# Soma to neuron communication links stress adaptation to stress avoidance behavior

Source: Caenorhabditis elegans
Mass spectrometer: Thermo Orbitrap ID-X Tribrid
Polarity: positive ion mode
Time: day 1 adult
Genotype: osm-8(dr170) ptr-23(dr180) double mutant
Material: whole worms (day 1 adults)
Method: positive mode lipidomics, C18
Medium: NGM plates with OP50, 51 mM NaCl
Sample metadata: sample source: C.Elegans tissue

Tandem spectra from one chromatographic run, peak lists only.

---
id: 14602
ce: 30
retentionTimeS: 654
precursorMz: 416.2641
peak_list:
  88.112: 999
  164.914: 518
  276.888: 527
  413.901: 554

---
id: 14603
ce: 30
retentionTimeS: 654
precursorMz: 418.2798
peak_list:
  51.747: 932
  53.876: 743
  81.155: 750
  91.510: 785
  109.065: 897
  199.023: 999
  204.351: 753

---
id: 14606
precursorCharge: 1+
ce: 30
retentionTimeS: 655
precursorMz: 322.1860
peak_list:
  50.928: 861
  88.922: 893
  189.814: 999
  317.937: 958

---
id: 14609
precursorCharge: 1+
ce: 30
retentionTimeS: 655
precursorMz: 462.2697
peak_list:
  88.113: 876
  181.809: 846
  228.057: 999
  271.876: 897
  424.166: 880

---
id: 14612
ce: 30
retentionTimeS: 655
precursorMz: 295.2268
peak_list:
  63.901: 845
  129.858: 966
  256.862: 999

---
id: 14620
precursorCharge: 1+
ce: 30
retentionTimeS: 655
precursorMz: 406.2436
peak_list:
  56.428: 859
  57.197: 825
  62.579: 752
  108.949: 864
  135.455: 999
  198.322: 819
  225.152: 908

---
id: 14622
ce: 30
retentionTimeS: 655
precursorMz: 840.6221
peak_list:
  166.160: 33
  184.073: 999
  398.234: 38
  612.505: 46
  782.569: 59

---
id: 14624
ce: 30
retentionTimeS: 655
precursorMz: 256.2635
peak_list:
  197.036: 180
  256.263: 999

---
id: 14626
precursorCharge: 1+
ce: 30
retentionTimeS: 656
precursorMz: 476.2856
peak_list:
  53.811: 919
  77.829: 872
  100.081: 940
  153.954: 908
  165.299: 792
  236.927: 999
  298.614: 919

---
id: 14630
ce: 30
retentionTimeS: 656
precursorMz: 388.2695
peak_list:
  88.112: 999
  148.132: 394
  229.791: 440
  372.175: 445

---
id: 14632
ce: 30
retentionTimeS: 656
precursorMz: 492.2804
peak_list:
  55.063: 999
  79.902: 921
  180.904: 879
  203.916: 847
  466.885: 949

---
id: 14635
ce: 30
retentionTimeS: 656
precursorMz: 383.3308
peak_list:
  78.598: 263
  84.865: 240
  309.271: 247
  383.333: 999

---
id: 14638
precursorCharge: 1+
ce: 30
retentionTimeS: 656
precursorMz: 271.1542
peak_list:
  64.375: 999
  156.548: 945
  159.581: 981

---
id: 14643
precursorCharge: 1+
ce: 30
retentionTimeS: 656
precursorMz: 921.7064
peak_list:
  171.313: 939
  222.828: 922
  381.506: 936
  407.997: 938
  777.751: 999

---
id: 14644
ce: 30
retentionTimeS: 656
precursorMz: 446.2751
peak_list:
  50.012: 460
  51.377: 479
  76.631: 459
  88.112: 999

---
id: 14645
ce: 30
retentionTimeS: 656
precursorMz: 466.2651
peak_list:
  78.267: 806
  80.719: 955
  83.225: 834
  101.688: 845
  140.866: 901
  149.220: 871
  155.756: 999
  165.509: 888
  192.910: 986
  212.457: 829
  242.424: 899

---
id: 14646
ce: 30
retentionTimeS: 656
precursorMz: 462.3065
peak_list:
  59.060: 864
  72.876: 910
  161.997: 733
  218.209: 787
  232.776: 766
  288.916: 867
  415.400: 999

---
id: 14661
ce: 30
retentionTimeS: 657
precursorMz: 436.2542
peak_list:
  55.387: 273
  66.343: 278
  87.567: 231
  121.168: 276
  149.023: 999
  222.630: 241
  282.047: 270

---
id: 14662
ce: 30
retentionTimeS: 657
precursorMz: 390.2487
peak_list:
  55.164: 129
  82.233: 128
  109.724: 119
  110.381: 134
  137.614: 123
  149.023: 999
  167.035: 135
  226.024: 121

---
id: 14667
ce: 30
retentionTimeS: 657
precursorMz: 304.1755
peak_list:
  53.109: 877
  59.613: 999
  60.031: 836
  65.258: 991
  65.814: 916
  68.553: 916
  126.519: 886
  140.877: 941
  186.819: 915

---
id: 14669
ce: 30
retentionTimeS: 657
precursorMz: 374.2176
peak_list:
  74.925: 700
  88.112: 999
  109.000: 787
  359.434: 788

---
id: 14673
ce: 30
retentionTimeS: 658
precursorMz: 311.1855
peak_list:
  74.304: 905
  80.621: 999
  97.305: 893
  117.750: 749
  118.016: 847

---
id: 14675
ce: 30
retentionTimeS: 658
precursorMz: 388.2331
peak_list:
  88.112: 999
  217.873: 437
  241.892: 574
  366.784: 414

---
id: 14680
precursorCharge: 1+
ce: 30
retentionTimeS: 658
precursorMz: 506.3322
peak_list:
  58.978: 649
  88.112: 999
  182.784: 618
  288.084: 716
  444.749: 699

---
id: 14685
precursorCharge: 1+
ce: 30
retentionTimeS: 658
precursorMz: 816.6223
peak_list:
  124.004: 41
  173.138: 39
  184.073: 999
  719.008: 44
  758.562: 86

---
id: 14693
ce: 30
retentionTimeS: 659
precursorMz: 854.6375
peak_list:
  95.976: 69
  100.945: 82
  119.993: 84
  124.938: 84
  184.073: 999
  193.214: 73
  644.593: 83
  796.583: 117

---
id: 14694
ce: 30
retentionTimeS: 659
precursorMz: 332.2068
peak_list:
  52.667: 856
  63.734: 888
  66.785: 972
  106.507: 999
  133.597: 807
  138.516: 893
  249.945: 905

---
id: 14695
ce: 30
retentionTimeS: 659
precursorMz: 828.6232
peak_list:
  90.677: 78
  119.257: 79
  184.073: 999
  298.666: 86
  447.698: 77
  689.053: 77

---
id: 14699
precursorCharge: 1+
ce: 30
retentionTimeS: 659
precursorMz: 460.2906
peak_list:
  53.896: 560
  89.022: 608
  119.086: 554
  138.138: 548
  146.187: 571
  159.065: 999
  383.316: 781

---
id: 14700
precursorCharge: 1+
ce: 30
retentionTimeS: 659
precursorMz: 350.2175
peak_list:
  61.143: 740
  68.949: 999
  95.133: 863
  129.003: 777

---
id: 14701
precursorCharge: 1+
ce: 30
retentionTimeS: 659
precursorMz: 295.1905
peak_list:
  59.135: 729
  102.487: 729
  105.299: 797
  123.081: 999
  138.307: 722
  157.736: 801
  166.731: 730
  233.812: 740

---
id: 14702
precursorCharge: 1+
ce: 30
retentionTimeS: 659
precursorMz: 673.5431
peak_list:
  88.112: 999
  89.060: 45
  89.116: 40
  93.947: 38

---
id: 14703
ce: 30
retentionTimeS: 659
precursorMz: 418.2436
peak_list:
  78.256: 996
  83.264: 959
  88.112: 943
  106.649: 999
  137.059: 929

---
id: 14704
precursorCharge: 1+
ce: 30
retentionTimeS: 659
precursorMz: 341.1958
peak_list:
  81.954: 936
  83.580: 916
  111.414: 976
  217.107: 999

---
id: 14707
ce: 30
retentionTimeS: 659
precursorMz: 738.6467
peak_list:
  84.996: 42
  101.056: 48
  184.073: 999
  322.965: 41

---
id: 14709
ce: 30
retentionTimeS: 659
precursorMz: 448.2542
peak_list:
  50.606: 474
  61.239: 408
  88.112: 999
  122.211: 478

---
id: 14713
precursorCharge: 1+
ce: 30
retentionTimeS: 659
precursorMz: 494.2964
peak_list:
  77.077: 848
  87.239: 999
  115.217: 797
  115.690: 857
  184.245: 864
  390.011: 845

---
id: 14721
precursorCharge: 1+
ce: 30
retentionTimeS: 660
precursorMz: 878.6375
peak_list:
  184.073: 999
  820.587: 61

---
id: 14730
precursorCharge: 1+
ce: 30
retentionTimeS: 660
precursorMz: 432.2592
peak_list:
  69.025: 857
  88.112: 999
  157.896: 751
  180.836: 649
  385.708: 736

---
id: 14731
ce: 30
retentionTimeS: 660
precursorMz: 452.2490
peak_list:
  58.718: 544
  89.059: 999
  110.178: 593
  111.629: 539
  156.609: 498

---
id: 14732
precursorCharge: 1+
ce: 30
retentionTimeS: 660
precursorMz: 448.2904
peak_list:
  52.124: 714
  88.112: 999
  118.966: 868
  157.417: 743
  178.086: 776

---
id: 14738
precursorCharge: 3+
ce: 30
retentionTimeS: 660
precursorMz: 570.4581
peak_list:
  177.112: 921
  289.749: 603
  371.228: 999

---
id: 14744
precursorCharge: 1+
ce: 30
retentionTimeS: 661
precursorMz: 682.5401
peak_list:
  80.917: 931
  138.165: 924
  184.090: 867
  221.191: 999
  444.801: 993
  558.960: 941

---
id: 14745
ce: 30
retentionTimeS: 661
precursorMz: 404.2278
peak_list:
  88.112: 999
  93.867: 874
  138.032: 741
  169.092: 782

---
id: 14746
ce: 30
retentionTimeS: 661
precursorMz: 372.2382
peak_list:
  68.008: 862
  88.112: 999
  250.871: 758

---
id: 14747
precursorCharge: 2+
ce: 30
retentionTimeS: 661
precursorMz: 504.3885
peak_list:
  109.804: 817
  120.204: 630
  250.513: 753
  504.386: 999
  975.618: 736

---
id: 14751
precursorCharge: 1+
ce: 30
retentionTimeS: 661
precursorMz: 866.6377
peak_list:
  184.073: 999
  808.586: 77

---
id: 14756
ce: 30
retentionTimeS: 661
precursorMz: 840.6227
peak_list:
  184.073: 999
  518.356: 243
  524.315: 309
  762.996: 203

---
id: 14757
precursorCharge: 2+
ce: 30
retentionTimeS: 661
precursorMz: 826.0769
peak_list:
  182.903: 29
  184.073: 999
  185.077: 99
  186.078: 98
  187.082: 36
  264.304: 31
  365.463: 31
  381.133: 34
  438.276: 39
  461.413: 30
  524.314: 55
  529.613: 32
  627.402: 30
  647.503: 97
  659.503: 125
  660.508: 59
  771.490: 35
  772.505: 38
  783.501: 48
  830.579: 39
  842.576: 40

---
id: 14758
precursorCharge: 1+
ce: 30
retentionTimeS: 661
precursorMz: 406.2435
peak_list:
  57.930: 882
  74.985: 914
  158.843: 999
  300.933: 875

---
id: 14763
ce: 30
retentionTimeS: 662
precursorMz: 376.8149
peak_list:
  99.044: 424
  102.091: 947
  123.080: 540
  123.117: 725
  302.199: 857
  311.294: 551
  359.740: 429
  368.352: 999
